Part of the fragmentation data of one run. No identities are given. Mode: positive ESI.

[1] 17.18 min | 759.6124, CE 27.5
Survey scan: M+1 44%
86.097/0.05
91.951/0.16
173.972/0.04
184.074/1.00
185.077/0.14
194.816/0.04
265.179/0.06
293.210/0.07
489.393/0.05
517.424/0.09
674.868/0.05
759.607/0.17

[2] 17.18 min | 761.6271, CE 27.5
57.070/0.05
65.893/0.03
71.086/0.04
91.950/0.12
148.190/0.04
184.074/1.00
185.078/0.12
205.995/0.04
329.785/0.04
354.239/0.04
467.409/0.06
489.391/0.06
761.629/0.40

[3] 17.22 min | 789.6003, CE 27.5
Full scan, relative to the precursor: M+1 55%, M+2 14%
91.951/0.09
95.086/0.03
184.074/1.00
185.077/0.13
351.232/0.05
439.381/0.06
461.363/0.05
589.426/0.09
789.594/0.17

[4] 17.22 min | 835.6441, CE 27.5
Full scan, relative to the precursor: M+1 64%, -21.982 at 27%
86.097/0.16
91.951/0.62
91.956/0.14
146.983/0.18
184.074/0.34
265.181/0.16
293.210/0.32
327.078/0.16
529.319/0.14
531.399/0.24
565.424/1.00
593.453/0.40
652.603/0.24
779.620/0.15

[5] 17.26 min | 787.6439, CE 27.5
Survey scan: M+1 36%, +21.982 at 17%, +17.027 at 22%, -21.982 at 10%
86.097/0.03
91.953/0.07
184.074/1.00
185.077/0.12
267.195/0.04
543.439/0.07
787.641/0.19

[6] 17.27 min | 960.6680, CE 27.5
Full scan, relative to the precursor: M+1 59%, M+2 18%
86.097/0.34
91.948/0.38
91.954/0.62
146.982/1.00
184.074/0.55
225.243/0.25
309.279/0.21
312.929/0.22
530.140/0.28
709.612/0.69
833.615/0.47
924.216/0.22

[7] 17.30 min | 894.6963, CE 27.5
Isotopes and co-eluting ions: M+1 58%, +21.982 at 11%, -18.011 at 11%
86.097/0.05
90.977/0.05
91.950/0.08
146.983/0.04
158.965/0.04
184.074/1.00
717.622/0.03

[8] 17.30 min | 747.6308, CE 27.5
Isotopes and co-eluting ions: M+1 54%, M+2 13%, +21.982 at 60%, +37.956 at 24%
91.952/0.63
108.143/0.13
116.862/0.14
121.878/0.13
200.852/0.14
233.118/1.00
402.383/0.15
477.334/0.20

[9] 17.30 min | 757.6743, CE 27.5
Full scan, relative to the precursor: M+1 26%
57.070/0.56
91.949/0.88
91.954/0.67
95.086/0.50
108.875/0.51
109.102/0.43
131.955/0.46
440.385/0.54
487.262/0.51
495.440/0.66
496.443/1.00
622.889/0.66

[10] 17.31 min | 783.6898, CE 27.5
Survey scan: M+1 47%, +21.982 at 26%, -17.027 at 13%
82.014/0.14
91.952/0.76
96.123/0.14
184.074/1.00
506.530/0.16
522.462/0.26
564.494/0.17
674.237/0.17

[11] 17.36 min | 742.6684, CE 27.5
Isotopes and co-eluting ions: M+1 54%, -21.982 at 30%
91.951/0.13
220.783/0.02
224.777/0.02
348.879/0.02
450.492/0.02
542.493/0.18
742.672/1.00

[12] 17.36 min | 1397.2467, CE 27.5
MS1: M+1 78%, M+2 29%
207.811/0.24
229.995/0.20
517.420/0.20
658.617/0.32
760.615/0.25
761.620/1.00

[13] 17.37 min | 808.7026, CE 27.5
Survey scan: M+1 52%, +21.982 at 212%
86.097/0.08
91.950/0.25
91.955/0.09
146.982/0.19
184.074/0.52
196.875/0.07
209.776/0.08
252.269/0.09
264.269/1.00
278.286/0.08
459.486/0.07
625.517/0.13
682.353/0.08
693.838/0.08

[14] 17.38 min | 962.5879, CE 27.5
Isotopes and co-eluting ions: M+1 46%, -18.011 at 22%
78.105/0.30
90.977/0.57
91.954/1.00
142.008/0.39
158.964/0.88
217.041/0.34
226.952/0.93
317.237/0.34
468.799/0.41
559.115/0.40
690.631/0.86
700.768/0.43
930.455/0.39

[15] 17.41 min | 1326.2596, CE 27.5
658.613/0.64
659.613/0.04
690.639/1.00

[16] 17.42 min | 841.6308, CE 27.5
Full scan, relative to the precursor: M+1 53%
91.950/0.63
164.166/0.18
184.074/1.00
518.975/0.21
537.384/0.21

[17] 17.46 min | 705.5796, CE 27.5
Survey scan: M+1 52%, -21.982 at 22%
75.059/0.08
91.947/0.15
91.954/0.30
245.243/0.09
273.922/0.09
337.233/0.13
559.500/0.09
705.583/1.00

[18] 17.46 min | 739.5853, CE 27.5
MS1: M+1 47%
62.498/0.20
70.319/0.23
89.161/0.23
91.950/1.00
134.603/0.25
222.528/0.29
259.893/0.25
739.582/0.93

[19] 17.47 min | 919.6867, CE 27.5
75.088/0.10
86.097/0.27
91.949/0.36
91.955/0.24
98.092/0.09
668.635/1.00
792.624/0.68
851.698/0.16
875.417/0.13

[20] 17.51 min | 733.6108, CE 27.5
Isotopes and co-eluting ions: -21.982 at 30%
53.985/0.11
91.953/0.59
184.074/0.44
465.283/0.15
465.512/0.17
733.612/1.00

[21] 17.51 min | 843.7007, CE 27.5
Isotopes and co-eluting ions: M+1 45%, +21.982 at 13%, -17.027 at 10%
91.952/0.26
170.794/0.08
184.074/1.00
242.156/0.08
250.989/0.07
271.329/0.07
312.197/0.08
323.763/0.07
359.840/0.09
411.500/0.08
474.107/0.08
615.478/0.08
843.707/0.39

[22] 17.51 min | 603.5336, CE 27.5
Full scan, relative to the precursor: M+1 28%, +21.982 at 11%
60.797/0.35
61.582/0.34
87.377/0.36
91.952/0.60
95.086/0.72
104.304/0.37
141.705/0.42
177.311/0.37
603.538/1.00

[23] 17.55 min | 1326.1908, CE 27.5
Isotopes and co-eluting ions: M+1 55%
91.948/0.20
91.954/0.19
247.055/0.09
293.963/0.09
390.957/0.11
430.797/0.10
464.118/0.10
486.480/0.10
489.392/0.12
658.612/1.00
659.617/0.93
689.571/0.14
690.569/0.18

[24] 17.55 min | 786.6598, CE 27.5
57.070/0.05
69.070/0.04
71.086/0.03
81.070/0.05
83.086/0.05
91.954/0.03
95.086/0.06
109.101/0.04
121.102/0.04
184.074/1.00
339.290/0.16
392.294/0.04
395.354/0.14
465.392/0.03

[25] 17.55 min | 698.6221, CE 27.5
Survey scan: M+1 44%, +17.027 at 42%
57.319/0.23
70.393/0.25
73.332/0.27
75.655/0.21
82.551/0.25
91.950/1.00
140.363/0.30
152.529/0.26
153.476/0.22
159.181/0.25
211.595/0.25

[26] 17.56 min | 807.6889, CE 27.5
81.070/0.47
91.949/1.00
91.954/0.75
95.086/0.75
96.941/0.54
110.962/0.48
114.922/0.49
184.075/0.76
190.026/0.45
203.079/0.42
290.815/0.56
334.208/0.51
527.277/0.51
755.506/0.52

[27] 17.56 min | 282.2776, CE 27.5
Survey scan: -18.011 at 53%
58.080/0.01
91.952/0.04
167.113/0.01
176.857/0.01
217.214/0.01
282.280/1.00

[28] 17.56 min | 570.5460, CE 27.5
57.070/0.55
81.070/0.79
91.950/1.00
222.831/0.46

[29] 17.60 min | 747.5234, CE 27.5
57.929/0.04
80.948/1.00
91.952/0.09
183.207/0.04
184.075/0.04
223.119/0.04
224.752/0.05
467.409/0.05
469.269/0.05
525.518/0.04
568.652/0.05
627.752/0.05
689.576/0.20

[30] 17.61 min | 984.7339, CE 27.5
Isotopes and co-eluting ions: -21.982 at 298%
91.951/1.00
120.967/0.94
136.050/0.20
165.129/0.20
249.783/0.20
307.841/0.18
323.890/0.19
371.869/0.18
402.241/0.81
463.219/0.27
605.493/0.47
703.466/0.54

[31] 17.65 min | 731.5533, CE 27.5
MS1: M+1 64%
64.963/0.05
91.953/0.18
187.780/0.06
323.861/0.06
433.896/0.06
440.385/0.15
462.367/0.12
468.415/0.17
490.397/0.15
690.574/1.00
703.442/0.07

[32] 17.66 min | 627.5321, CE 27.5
57.070/0.42
81.070/0.47
91.953/1.00
95.086/0.47
97.102/0.55
179.232/0.39
267.728/0.41
341.307/0.63
523.908/0.41
525.058/0.44

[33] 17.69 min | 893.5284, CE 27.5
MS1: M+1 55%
90.977/1.00
91.953/0.38
158.964/0.84
226.952/0.17
253.997/0.13
260.759/0.12
289.790/0.10
388.122/0.12
710.629/0.17

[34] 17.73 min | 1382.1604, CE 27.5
411.347/0.06
433.329/0.08
439.379/0.07
461.360/0.06
467.409/0.07
489.393/0.07
493.427/0.09
515.410/0.09
521.459/0.05
543.441/0.06
689.571/0.50
715.587/1.00

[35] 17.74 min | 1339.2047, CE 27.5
672.628/1.00
689.570/0.19

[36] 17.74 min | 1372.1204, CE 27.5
120.264/0.34
136.405/0.41
138.273/0.37
142.320/0.35
215.869/0.41
704.650/0.74
705.653/1.00

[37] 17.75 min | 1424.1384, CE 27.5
133.955/0.16
173.216/0.18
215.990/0.17
359.202/0.23
521.916/0.17
689.571/1.00
690.570/0.68
860.143/0.19
867.276/0.19
1246.285/0.19

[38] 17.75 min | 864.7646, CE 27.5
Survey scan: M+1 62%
66.011/0.20
91.953/1.00
119.978/0.26
221.867/0.24
233.746/0.24
266.796/0.24
353.992/0.22
629.502/0.24

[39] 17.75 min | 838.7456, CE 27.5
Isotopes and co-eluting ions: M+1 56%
72.048/0.28
89.104/0.27
91.949/1.00
91.955/0.65
170.952/0.32
523.476/0.38
655.621/0.55
784.683/0.32

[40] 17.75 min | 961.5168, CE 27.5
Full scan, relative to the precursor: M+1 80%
73.100/0.13
89.060/0.14
90.977/0.41
91.949/0.49
91.955/0.33
158.964/0.79
202.763/0.15
226.952/1.00
316.819/0.15
446.993/0.16
451.747/0.19
469.307/0.17
475.995/0.16
480.322/0.16

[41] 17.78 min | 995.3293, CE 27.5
91.947/0.28
91.953/1.00
167.056/0.47
225.043/0.47
226.044/0.20
239.096/0.87
240.096/0.20
249.253/0.17
264.272/0.20
299.063/0.34
432.869/0.19
690.641/0.17
932.821/0.17
956.872/0.17

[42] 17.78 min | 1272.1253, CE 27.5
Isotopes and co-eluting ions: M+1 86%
91.950/0.07
411.347/0.04
433.329/0.03
439.380/0.05
461.363/0.05
467.411/0.09
489.391/0.12
495.441/0.03
605.550/0.43
689.571/1.00

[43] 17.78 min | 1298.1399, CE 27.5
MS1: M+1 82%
91.948/0.08
91.955/0.05
411.348/0.05
433.329/0.08
439.377/0.05
461.362/0.05
489.393/0.06
493.427/0.07
515.407/0.07
543.438/0.05
605.551/0.24
631.561/0.21
689.572/0.43
715.587/1.00

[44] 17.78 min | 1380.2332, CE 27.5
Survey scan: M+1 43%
95.086/0.16
110.105/0.09
393.947/0.12
439.381/0.20
440.383/0.12
495.436/0.13
519.445/0.11
541.421/0.17
657.561/0.12
660.629/0.97
661.634/0.78
741.602/1.00
742.608/0.91
1097.623/0.10

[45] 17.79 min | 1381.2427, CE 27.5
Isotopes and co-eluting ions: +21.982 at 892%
400.877/0.11
408.701/0.10
413.711/0.13
439.380/0.13
483.328/0.13
660.624/0.39
661.636/0.58
662.630/0.21
689.568/0.53
715.590/1.00
741.602/0.14
742.611/0.65
743.604/0.29
1114.697/0.16

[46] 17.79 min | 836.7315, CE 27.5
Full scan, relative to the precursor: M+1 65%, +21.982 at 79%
83.086/0.20
91.947/0.37
91.953/0.71
115.837/0.18
181.141/0.19
184.074/1.00
356.080/0.18
367.034/0.16
521.455/0.29
537.450/0.19
619.528/0.22

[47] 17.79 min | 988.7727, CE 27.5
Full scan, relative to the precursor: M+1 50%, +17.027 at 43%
91.952/0.77
131.090/0.21
184.074/0.52
226.954/0.37
282.280/0.76
308.296/1.00
366.715/0.24
395.316/0.21
916.323/0.21

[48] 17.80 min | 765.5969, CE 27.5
57.987/0.24
91.952/1.00
99.932/0.25
471.056/0.36
548.274/0.31
717.367/0.36
765.599/0.49

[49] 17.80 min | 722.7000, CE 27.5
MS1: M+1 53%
91.951/0.66
121.969/0.33
145.996/0.31
266.288/0.38
438.432/0.94
465.397/0.42
522.524/1.00
629.260/0.40

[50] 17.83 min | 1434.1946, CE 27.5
183.175/0.05
433.328/0.04
439.379/0.12
440.382/0.05
461.362/0.12
462.364/0.06
519.442/0.15
520.444/0.07
541.425/0.20
542.426/0.12
715.587/0.43
716.590/0.44
741.603/1.00
742.605/0.93

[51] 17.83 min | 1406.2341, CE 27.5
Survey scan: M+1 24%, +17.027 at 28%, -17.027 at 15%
134.045/0.61
251.165/0.59
320.909/0.68
439.374/0.80
467.826/0.68
519.443/1.00
1016.425/0.77

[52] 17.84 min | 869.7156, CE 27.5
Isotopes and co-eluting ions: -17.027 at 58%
91.952/0.53
108.046/0.14
147.909/0.16
184.074/0.39
247.174/0.15
321.242/0.18
524.557/0.21
526.697/0.18
755.444/0.18
869.720/1.00

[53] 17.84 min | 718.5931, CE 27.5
63.900/0.25
80.038/0.25
91.942/0.26
91.952/0.91
117.848/0.27
175.822/0.29
208.106/0.29
208.903/0.35
247.772/0.27
260.027/0.31
373.141/0.30
393.811/0.33
573.975/0.34
718.595/1.00

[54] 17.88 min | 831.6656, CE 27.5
86.097/0.04
91.952/0.04
184.074/1.00
185.077/0.12
831.667/0.04

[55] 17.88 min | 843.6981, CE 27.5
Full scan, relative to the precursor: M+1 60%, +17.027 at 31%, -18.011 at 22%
91.949/0.15
91.955/0.10
184.074/1.00
281.269/0.06
817.516/0.06
843.698/0.17

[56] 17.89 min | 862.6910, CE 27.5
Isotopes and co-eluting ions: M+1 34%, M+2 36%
91.953/1.00
95.086/0.23
204.807/0.29

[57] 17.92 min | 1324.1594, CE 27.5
91.949/0.03
672.629/0.67
673.632/1.00
674.635/0.43
741.603/0.17

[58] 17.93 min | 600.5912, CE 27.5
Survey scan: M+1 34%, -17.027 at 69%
57.717/0.29
91.948/0.37
91.953/1.00
268.440/0.33
402.365/0.34

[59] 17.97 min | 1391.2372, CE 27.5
439.379/0.03
461.360/0.04
519.444/0.04
541.425/0.07
672.628/1.00
741.603/0.61

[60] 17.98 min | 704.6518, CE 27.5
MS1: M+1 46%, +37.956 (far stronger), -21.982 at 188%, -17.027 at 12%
91.949/0.13
91.955/0.09
184.073/0.09
236.104/0.05
339.819/0.06
341.038/0.05
640.829/0.05
704.660/1.00

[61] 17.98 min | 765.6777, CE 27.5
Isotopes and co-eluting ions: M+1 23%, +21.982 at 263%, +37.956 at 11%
67.975/0.30
91.952/1.00
95.086/0.40
372.901/0.44
382.749/0.37

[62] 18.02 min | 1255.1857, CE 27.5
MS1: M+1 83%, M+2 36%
91.954/0.30
150.940/0.07
228.979/0.08
400.088/0.08
608.713/0.09
649.106/0.08
672.628/1.00
896.626/0.08

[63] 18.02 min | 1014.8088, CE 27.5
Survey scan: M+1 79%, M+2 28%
86.097/0.04
91.948/0.11
91.954/0.14
115.998/0.04
184.074/1.00
216.006/0.04
282.280/0.09
308.296/0.07
342.911/0.04
661.346/0.03
819.247/0.04

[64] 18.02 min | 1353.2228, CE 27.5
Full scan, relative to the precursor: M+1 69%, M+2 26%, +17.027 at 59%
180.826/0.15
230.961/0.13
597.333/0.15
672.629/1.00
703.588/0.34
827.361/0.15
1178.485/0.16

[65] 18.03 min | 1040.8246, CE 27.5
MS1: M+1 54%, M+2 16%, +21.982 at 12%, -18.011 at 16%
86.097/0.07
91.952/0.19
105.893/0.05
184.074/1.00
269.139/0.04
308.199/0.05
308.298/0.06
309.279/0.05
321.105/0.05
885.176/0.06
978.596/0.06

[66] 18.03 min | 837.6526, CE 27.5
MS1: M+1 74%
91.953/1.00
115.075/0.23
132.132/0.22
160.068/0.26
184.074/0.52
278.944/0.21
415.013/0.23
531.399/0.31
567.439/0.65
654.618/0.42

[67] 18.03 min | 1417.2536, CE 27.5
297.770/0.07
378.015/0.08
514.940/0.06
545.456/0.08
567.433/0.08
649.324/0.07
672.629/1.00
673.633/0.75
767.618/0.73
768.621/0.65
853.348/0.09
1178.411/0.08

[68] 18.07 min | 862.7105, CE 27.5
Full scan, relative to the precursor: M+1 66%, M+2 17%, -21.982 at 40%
91.950/0.22
157.170/0.07
759.754/0.07
862.714/1.00

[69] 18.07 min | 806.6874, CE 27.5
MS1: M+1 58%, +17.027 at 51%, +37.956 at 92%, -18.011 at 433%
56.965/0.14
59.005/0.16
76.037/0.15
91.951/0.22
93.955/0.19
154.141/0.20
184.074/1.00
469.938/0.19
547.468/0.24
674.337/0.22
715.319/0.19
788.890/0.20

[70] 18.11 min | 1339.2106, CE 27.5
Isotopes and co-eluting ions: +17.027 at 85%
201.044/0.19
582.339/0.23
672.630/1.00
689.569/0.36
779.342/0.35
1013.973/0.30

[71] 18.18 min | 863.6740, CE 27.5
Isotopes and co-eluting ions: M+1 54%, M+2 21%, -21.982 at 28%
77.979/0.10
84.083/0.10
91.951/0.54
95.086/0.11
321.241/0.25
565.425/0.64
593.456/0.17
598.023/0.13
621.488/0.25
863.678/1.00

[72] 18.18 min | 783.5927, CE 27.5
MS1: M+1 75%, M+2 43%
65.946/0.17
91.950/0.60
91.955/0.27
109.101/0.19
173.012/0.21
184.074/1.00
194.981/0.22
241.018/0.22
261.712/0.25
279.959/0.20
434.685/0.24
496.441/0.26

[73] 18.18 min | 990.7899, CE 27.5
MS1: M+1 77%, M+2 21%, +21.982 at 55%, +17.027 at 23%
72.970/0.03
72.991/0.03
91.948/0.14
91.955/0.14
134.956/0.03
141.186/0.04
282.280/1.00
282.310/0.06
717.644/0.04
791.807/0.04

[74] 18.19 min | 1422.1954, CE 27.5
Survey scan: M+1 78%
406.096/0.40
436.886/0.37
494.475/0.35
674.371/0.43
703.580/0.67
741.597/1.00
792.983/0.46

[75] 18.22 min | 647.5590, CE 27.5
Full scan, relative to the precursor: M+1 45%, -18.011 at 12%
57.070/0.06
71.086/0.04
81.070/0.04
85.102/0.03
91.953/0.11
131.852/0.04
252.270/0.11
253.273/0.06
264.269/1.00
265.272/0.65
282.279/0.15
283.284/0.12
512.741/0.04
647.561/0.25

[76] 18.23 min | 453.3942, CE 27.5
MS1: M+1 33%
57.071/1.00
71.086/0.88
81.070/0.41
81.869/0.36
85.102/0.91
86.095/0.27
91.950/0.48
95.086/0.86
109.102/0.47
154.949/0.25
158.066/0.35
274.883/0.30
326.063/0.30
453.395/0.63

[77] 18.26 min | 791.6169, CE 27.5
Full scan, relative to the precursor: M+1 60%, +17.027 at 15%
69.070/0.38
80.045/0.37
91.948/0.92
91.954/0.84
103.065/0.38
487.376/0.86
791.621/1.00

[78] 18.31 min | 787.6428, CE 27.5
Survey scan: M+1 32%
86.097/0.05
91.950/0.15
184.074/1.00
185.077/0.14
265.179/0.06
293.209/0.10
489.395/0.05
517.423/0.08
523.477/0.04
545.452/0.06
721.150/0.05
752.854/0.05
757.281/0.04
787.643/0.19

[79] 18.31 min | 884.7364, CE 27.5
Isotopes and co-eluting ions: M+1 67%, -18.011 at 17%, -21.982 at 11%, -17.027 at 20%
81.070/0.35
91.949/0.88
95.086/0.43
97.101/0.30
109.102/0.48
111.134/0.26
119.086/0.27
184.074/1.00
203.181/0.28
339.290/0.72
381.299/0.35
563.465/0.99
596.861/0.31
625.519/0.62

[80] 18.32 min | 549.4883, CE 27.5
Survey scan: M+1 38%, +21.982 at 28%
67.055/0.28
69.070/0.38
81.070/0.33
91.950/0.76
93.037/0.44
95.086/1.00
97.102/0.37
109.102/0.31
111.117/0.28
121.102/0.35
197.082/0.72
222.120/0.31
467.963/0.33
483.478/0.33

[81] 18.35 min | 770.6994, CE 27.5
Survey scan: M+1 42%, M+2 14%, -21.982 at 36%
75.024/0.03
91.954/0.10
118.065/0.03
158.816/0.03
226.954/0.05
344.255/0.04
453.135/0.03
542.490/0.17
551.725/0.03
728.061/0.03
770.703/1.00

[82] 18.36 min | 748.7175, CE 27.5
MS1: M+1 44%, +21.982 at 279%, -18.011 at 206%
91.952/0.44
174.945/0.15
264.269/1.00
370.771/0.17
530.348/0.16
561.991/0.19
636.131/0.17

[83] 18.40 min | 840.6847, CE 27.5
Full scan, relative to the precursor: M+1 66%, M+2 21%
88.062/0.13
91.947/0.31
91.953/1.00
95.086/0.15
109.101/0.13
184.074/0.20
197.082/0.39
369.346/0.17
380.437/0.14
399.880/0.15
647.468/0.16

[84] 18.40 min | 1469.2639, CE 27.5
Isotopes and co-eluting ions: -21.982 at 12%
154.944/0.07
251.046/0.07
258.015/0.07
328.934/0.07
359.144/0.08
566.101/0.07
674.643/0.72
675.646/0.38
817.615/0.98
818.614/1.00
1173.250/0.10
1192.032/0.07
1226.254/0.08
1252.402/0.08

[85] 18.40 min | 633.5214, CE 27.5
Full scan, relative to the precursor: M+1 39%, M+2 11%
60.034/0.06
91.949/0.16
91.955/0.10
106.055/0.05
192.229/0.05
197.082/0.10
211.967/0.06
264.269/0.12
265.178/1.00
265.272/0.10
371.268/0.07
464.820/0.06
633.526/0.30

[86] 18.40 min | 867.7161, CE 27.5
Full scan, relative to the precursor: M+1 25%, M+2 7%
81.070/0.46
89.905/0.38
91.954/1.00
95.086/0.45
109.990/0.40
258.216/0.71
259.833/0.45
521.400/0.49

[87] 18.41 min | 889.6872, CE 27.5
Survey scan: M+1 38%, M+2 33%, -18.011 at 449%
91.948/0.49
91.954/1.00
91.982/0.32
140.001/0.28
460.954/0.32
595.652/0.33
647.502/0.59
658.276/0.36
728.717/0.35
889.686/0.94

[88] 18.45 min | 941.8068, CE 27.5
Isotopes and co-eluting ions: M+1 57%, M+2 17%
86.097/0.04
91.954/0.09
184.074/1.00
282.279/0.05
283.283/0.04
286.956/0.03
305.072/0.03
319.074/0.04
390.140/0.03
793.297/0.04

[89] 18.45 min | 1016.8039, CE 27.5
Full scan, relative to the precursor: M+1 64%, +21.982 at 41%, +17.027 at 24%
73.077/0.11
91.948/0.25
91.954/0.20
184.074/0.22
282.281/0.59
308.295/0.18
309.278/0.18
310.311/1.00
591.402/0.14

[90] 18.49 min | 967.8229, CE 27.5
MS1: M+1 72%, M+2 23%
86.097/0.06
91.952/0.10
184.074/1.00
282.279/0.04

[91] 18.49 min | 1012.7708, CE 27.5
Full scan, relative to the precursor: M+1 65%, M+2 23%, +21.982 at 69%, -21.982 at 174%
91.953/0.79
120.966/0.99
127.918/0.18
366.237/0.22
402.240/1.00
448.900/0.23
463.218/0.43
633.523/0.26
731.502/0.44
914.902/0.19

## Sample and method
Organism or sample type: Mus musculus
Mass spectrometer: Thermo Q Exactive Orbitrap
Medium: linoleic acid-enriched diet
Material: blood plasma
Treatment: vehicle
Sample: chromatography: Reversed phase; Thermo Acclaim C30 (150 x 2.1mm,3um); sample source: Plasma; diet: LA
Title: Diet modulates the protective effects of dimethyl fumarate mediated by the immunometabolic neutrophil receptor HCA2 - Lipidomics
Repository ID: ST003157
